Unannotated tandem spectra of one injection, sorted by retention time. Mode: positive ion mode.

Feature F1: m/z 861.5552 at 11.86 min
Very strong (>70%)	527.2999 415.1763 471.2379
Strong (30-70%)	693.3625 861.5522 749.4238 637.2958 163.1092 528.3025 472.2350
Medium (10-30%)	750.4269 858.5353 694.3647 416.1785 859.5421 219.1726 675.3522 731.4164

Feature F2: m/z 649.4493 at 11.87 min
Very strong (>70%)	347.2209
Medium (10-30%)	348.2245 315.1945 147.1149
Weak (<10%)	647.4896 161.1322 316.2004 133.0986 223.1314 221.1165 235.1295 255.1708 155.0668 207.0994 294.1383 649.4480 119.0859 177.1264

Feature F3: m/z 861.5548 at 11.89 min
Very strong (>70%)	527.3009 471.2372 415.1751
Strong (30-70%)	749.4238 693.3640 694.3640 637.2995
Medium (10-30%)	528.3030 731.4130 750.4307 416.1787 861.5521 472.2426 675.3514 163.1109 563.2269 619.2939 859.5411

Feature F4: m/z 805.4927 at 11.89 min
Very strong (>70%)	527.3001 415.1759
Strong (30-70%)	471.2377 637.3013 693.3671 581.2296 149.0579 528.3034 638.2999
Medium (10-30%)	694.3596 731.4163 163.1105 472.2398 749.4319 582.2433 675.3516 802.5635 416.1802

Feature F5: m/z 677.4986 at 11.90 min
Very strong (>70%)	677.4966
Medium (10-30%)	674.4579 593.2764 675.4633
Weak (<10%)	421.2643 237.0780 631.1505 335.2227 391.2768 294.1399 503.2307 479.2511 114.0957 577.3910 594.2719 287.1388 477.3078 575.2662

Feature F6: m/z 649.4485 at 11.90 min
Very strong (>70%)	347.2212
Strong (30-70%)	348.2230 147.1190 647.4824
Medium (10-30%)	264.2615 649.4420 315.1950 294.1317 519.3500 209.1135 227.1522 306.2049 538.3289 250.1410 262.2538 161.0976 630.6041 165.0910

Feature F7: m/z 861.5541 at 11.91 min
Very strong (>70%)	415.1756
Strong (30-70%)	471.2379 527.2996 693.3633
Medium (10-30%)	749.4256 528.3029 472.2418 416.1771 637.3016 750.4312 163.1116 694.3624 675.3550 861.5511 731.4142 563.2239 619.2876 638.3024

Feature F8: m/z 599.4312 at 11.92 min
Very strong (>70%)	347.2218
Medium (10-30%)	348.2261 315.1951 147.1177
Weak (<10%)	177.0533 119.0837 148.1148 597.4864 109.0631 412.2657 596.4174 145.1021 539.4556 193.1258 153.0548 283.1649 105.0663 211.1388

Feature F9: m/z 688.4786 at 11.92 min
Very strong (>70%)	251.0911
Strong (30-70%)	688.4738 205.0853
Medium (10-30%)	631.4152 269.1013 233.0809 325.1643 519.2919 686.4617 187.0742 223.0967 632.4219 579.3130 497.3135
Weak (<10%)	459.2683 407.1712 234.0827 576.3490

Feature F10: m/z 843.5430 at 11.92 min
Very strong (>70%)	219.1750
Strong (30-70%)	843.5423
Medium (10-30%)	220.1813 841.5842 840.5674 625.3799 583.3739
Weak (<10%)	781.0472 670.4258 205.1230 314.1897 414.2022 132.1005 313.1697 555.3293 237.1482 146.1125 782.5320

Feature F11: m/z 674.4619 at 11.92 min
Very strong (>70%)	674.4582
Medium (10-30%)	421.2601 294.1341 477.3210 335.2202 252.0942 270.1004 229.0868 151.0788 276.1153 250.1434 251.0897
Weak (<10%)	672.4484 322.2032 291.2297 326.1642 266.1358 444.2935

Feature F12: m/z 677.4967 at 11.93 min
Very strong (>70%)	677.4944
Strong (30-70%)	674.4621
Medium (10-30%)	675.4598 593.2729
Weak (<10%)	293.1732 421.2538 230.1218 124.0506 417.3046 138.0639 361.2381 566.3056 503.2450 673.5107 335.2186 171.1353 145.0988 154.1327

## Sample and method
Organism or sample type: Cyanobacteria
Acquired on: maXis
Preparation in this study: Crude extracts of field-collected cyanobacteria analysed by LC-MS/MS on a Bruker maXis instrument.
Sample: method: maXis LC-MS/MS; material: field-collected marine cyanobacteria crude extract
Project: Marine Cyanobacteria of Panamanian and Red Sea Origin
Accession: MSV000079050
